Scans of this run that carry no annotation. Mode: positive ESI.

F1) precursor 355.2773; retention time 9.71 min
m/e | I
--- | ---
205.1017 | 34
223.9728 | 60
281.1342 | 53
305.1933 | 60
306.9672 | 94
337.2158 | 100
353.0779 | 53
353.2363 | 87

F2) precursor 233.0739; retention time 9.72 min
m/e | I
--- | ---
233.0354 | 9
233.0747 | 100

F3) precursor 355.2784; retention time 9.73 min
m/e | I
--- | ---
353.2922 | 4
355.2793 | 100

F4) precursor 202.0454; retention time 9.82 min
m/e | I
--- | ---
179.2003 | 5
202.0425 | 100

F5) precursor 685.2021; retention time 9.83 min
m/e | I
--- | ---
226.0278 | 29
239.0392 | 26
239.1011 | 65
254.9854 | 31
299.0556 | 100
355.0674 | 60
357.0378 | 28
359.0231 | 46
359.0537 | 35
361.0239 | 55
399.2055 | 26
400.2810 | 25
401.2241 | 40
429.0508 | 42
429.0890 | 72
430.0919 | 26
431.0855 | 25
503.3742 | 27
681.5577 | 23
682.5081 | 25
682.5755 | 63
683.5117 | 70

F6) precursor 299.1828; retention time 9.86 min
m/e | I
--- | ---
90.9813 | 27
243.2081 | 14
279.2353 | 13
299.1860 | 100

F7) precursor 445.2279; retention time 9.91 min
m/e | I
--- | ---
179.0582 | 5
184.8919 | 5
226.9576 | 13
233.0476 | 7
242.8370 | 25
285.2173 | 12
301.2017 | 10
315.0969 | 27
331.8839 | 12
333.0933 | 15
377.2649 | 8
389.1513 | 9
427.3627 | 13
429.3719 | 6
441.1755 | 5
443.2092 | 11
443.2790 | 9
443.4459 | 10
443.6693 | 4
445.2243 | 100

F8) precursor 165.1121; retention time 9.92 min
m/e | I
--- | ---
83.0601 | 10
107.0582 | 11
126.0663 | 9
148.0782 | 10
165.1091 | 100

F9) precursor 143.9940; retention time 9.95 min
m/e | I
--- | ---
101.9402 | 17
102.9392 | 20
103.9479 | 26
105.0347 | 25
105.9393 | 30
116.9720 | 17
117.9201 | 27
117.9541 | 29
117.9790 | 56
118.9820 | 29
120.9615 | 39
121.9610 | 50
122.0181 | 73
124.0824 | 32
124.9518 | 25
125.9561 | 44
126.9671 | 15
132.9635 | 100
133.9729 | 28
136.0065 | 23
141.9535 | 30

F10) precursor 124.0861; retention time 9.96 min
m/e | I
--- | ---
81.9382 | 8
82.9274 | 11
90.9465 | 9
99.9389 | 12
104.9078 | 11
113.9350 | 9
113.9627 | 33
114.9694 | 17
115.9627 | 28
116.9444 | 8
116.9612 | 2
117.9547 | 5
124.0850 | 100

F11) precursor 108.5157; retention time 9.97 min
m/e | I
--- | ---
86.9968 | 24
95.9964 | 19
97.5103 | 32
97.9544 | 10
98.5094 | 100

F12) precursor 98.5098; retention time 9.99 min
m/e | I
--- | ---
87.0011 | 14
89.4903 | 12
96.0025 | 15
98.5100 | 100

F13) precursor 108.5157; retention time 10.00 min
m/e | I
--- | ---
81.9377 | 79
87.0067 | 100
102.9385 | 21

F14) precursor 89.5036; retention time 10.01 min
m/e | I
--- | ---
87.0042 | 100
87.9982 | 10

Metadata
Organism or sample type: Homo sapiens
Mass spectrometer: maXis
Preparation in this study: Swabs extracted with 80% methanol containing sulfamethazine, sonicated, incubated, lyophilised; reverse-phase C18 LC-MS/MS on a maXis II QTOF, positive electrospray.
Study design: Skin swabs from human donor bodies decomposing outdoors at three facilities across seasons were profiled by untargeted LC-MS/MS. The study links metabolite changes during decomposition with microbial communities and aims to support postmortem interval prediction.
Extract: 80% methanol
Treatment: decomposition of donor body outdoors
Material: skin swab
Method: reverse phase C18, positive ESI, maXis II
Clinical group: deceased
Project: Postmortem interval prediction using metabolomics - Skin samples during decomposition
